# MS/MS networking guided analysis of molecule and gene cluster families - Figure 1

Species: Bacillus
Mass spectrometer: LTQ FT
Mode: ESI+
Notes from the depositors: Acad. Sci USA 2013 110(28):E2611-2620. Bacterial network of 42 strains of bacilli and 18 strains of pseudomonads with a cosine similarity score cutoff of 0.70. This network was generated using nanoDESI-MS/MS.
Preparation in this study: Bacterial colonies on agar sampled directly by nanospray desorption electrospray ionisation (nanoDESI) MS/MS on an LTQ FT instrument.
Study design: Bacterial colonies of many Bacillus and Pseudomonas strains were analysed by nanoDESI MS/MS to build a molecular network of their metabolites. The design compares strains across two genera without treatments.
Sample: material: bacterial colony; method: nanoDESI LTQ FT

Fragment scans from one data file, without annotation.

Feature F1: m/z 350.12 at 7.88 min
187.181 [13]
188.192 [14]
229.174 [14]
230.180 [72]
234.153 [18]
252.148 [18]
253.202 [17]
259.224 [33]
260.170 [21]
270.108 [17]
288.232 [28]
290.216 [62]
305.159 [19]
306.198 [27]
307.205 [19]
313.190 [14]
314.165 [23]
331.163 [65]
332.171 [100]
333.231 [34]
340.127 [16]
340.948 [19]

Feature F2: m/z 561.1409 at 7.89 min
401.176 [21]
417.300 [18]
431.206 [24]
433.313 [21]
434.332 [22]
435.321 [24]
443.230 [29]
447.407 [18]
449.462 [59]
451.487 [27]
456.738 [18]
506.043 [33]
518.314 [25]
519.393 [35]
520.353 [31]
544.509 [89]
545.471 [93]
546.378 [100]
547.351 [20]
553.092 [28]
554.228 [53]
555.154 [71]

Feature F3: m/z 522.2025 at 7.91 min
272.299 [17]
303.210 [16]
312.358 [17]
353.286 [45]
368.434 [16]
394.299 [17]
395.273 [25]
396.176 [20]
409.374 [17]
410.404 [41]
424.425 [24]
459.133 [14]
479.235 [45]
480.465 [26]
487.340 [15]
493.273 [16]
494.342 [20]
505.218 [100]
506.227 [76]
507.220 [20]
514.182 [70]
515.145 [25]

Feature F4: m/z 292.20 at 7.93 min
118.161 [43]
129.068 [8]
175.147 [21]
176.105 [6]
178.166 [7]
201.181 [13]
202.129 [8]
203.241 [10]
205.110 [9]
220.132 [6]
231.074 [15]
235.071 [7]
245.300 [17]
246.215 [11]
247.214 [12]
249.266 [6]
260.075 [5]
261.865 [12]
273.114 [55]
274.143 [29]
275.215 [100]
283.029 [6]

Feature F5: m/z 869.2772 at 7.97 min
527.217 [27]
705.235 [66]
706.194 [38]
707.289 [35]
721.586 [17]
738.361 [20]
739.460 [21]
740.444 [18]
752.445 [17]
753.488 [21]
754.539 [33]
807.323 [62]
808.412 [79]
809.449 [18]
823.309 [19]
824.526 [37]
825.386 [20]
826.188 [18]
849.478 [60]
850.423 [100]
851.382 [86]
852.342 [47]

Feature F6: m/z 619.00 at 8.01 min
351.379 [13]
453.256 [13]
471.325 [15]
472.495 [13]
489.153 [21]
490.305 [22]
491.339 [13]
498.221 [16]
499.165 [18]
503.415 [19]
558.231 [15]
559.179 [19]
560.318 [23]
568.622 [19]
574.307 [36]
575.382 [22]
576.458 [13]
588.388 [18]
600.297 [100]
601.373 [77]
602.347 [35]
609.117 [46]

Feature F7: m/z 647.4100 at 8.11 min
304.162 [35]
305.176 [51]
500.385 [18]
515.212 [28]
527.356 [30]
528.236 [19]
529.340 [28]
530.208 [25]
531.349 [18]
532.486 [23]
534.351 [18]
588.628 [17]
602.677 [24]
603.452 [18]
611.344 [19]
612.419 [21]
625.142 [18]
628.484 [100]
629.426 [85]
630.339 [94]
637.091 [27]
638.063 [29]

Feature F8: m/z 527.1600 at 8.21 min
185.201 [3]
203.166 [3]
305.196 [5]
347.205 [75]
348.269 [10]
365.190 [100]
366.173 [12]
407.198 [5]
437.221 [4]
467.164 [58]
468.191 [8]
509.195 [38]
510.280 [11]

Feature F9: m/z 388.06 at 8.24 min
118.104 [25]
129.145 [13]
175.150 [15]
208.216 [12]
226.240 [10]
242.268 [10]
257.277 [10]
260.190 [15]
270.250 [51]
271.228 [21]
274.201 [13]
297.172 [18]
298.081 [19]
299.296 [9]
343.317 [10]
352.226 [21]
358.212 [9]
369.248 [81]
370.219 [100]
371.245 [26]
378.129 [35]
379.025 [46]

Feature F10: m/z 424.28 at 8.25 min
292.191 [11]
296.205 [11]
308.287 [12]
310.227 [13]
334.011 [14]
335.209 [14]
339.264 [24]
363.219 [12]
364.416 [11]
365.149 [43]
366.109 [19]
367.001 [21]
369.287 [11]
379.192 [13]
380.223 [13]
387.330 [21]
388.229 [13]
405.214 [100]
406.229 [63]
407.210 [23]
415.264 [17]
415.986 [13]

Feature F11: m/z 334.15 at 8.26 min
203.007 [15]
204.127 [40]
206.246 [15]
213.096 [17]
214.238 [16]
243.292 [33]
247.260 [24]
262.195 [16]
275.211 [16]
287.193 [21]
288.204 [26]
289.149 [16]
291.204 [17]
297.176 [17]
305.173 [23]
312.350 [22]
315.193 [100]
316.223 [48]
317.097 [98]
318.221 [17]
324.157 [25]
325.166 [24]

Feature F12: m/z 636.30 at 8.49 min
472.319 [11]
473.319 [25]
489.309 [17]
506.186 [29]
507.223 [15]
508.294 [13]
520.302 [22]
521.290 [13]
522.340 [22]
523.174 [12]
564.326 [17]
565.378 [12]
575.320 [14]
591.297 [42]
592.269 [18]
599.226 [18]
605.546 [15]
617.312 [100]
618.295 [82]
619.318 [30]
626.060 [26]
626.848 [16]
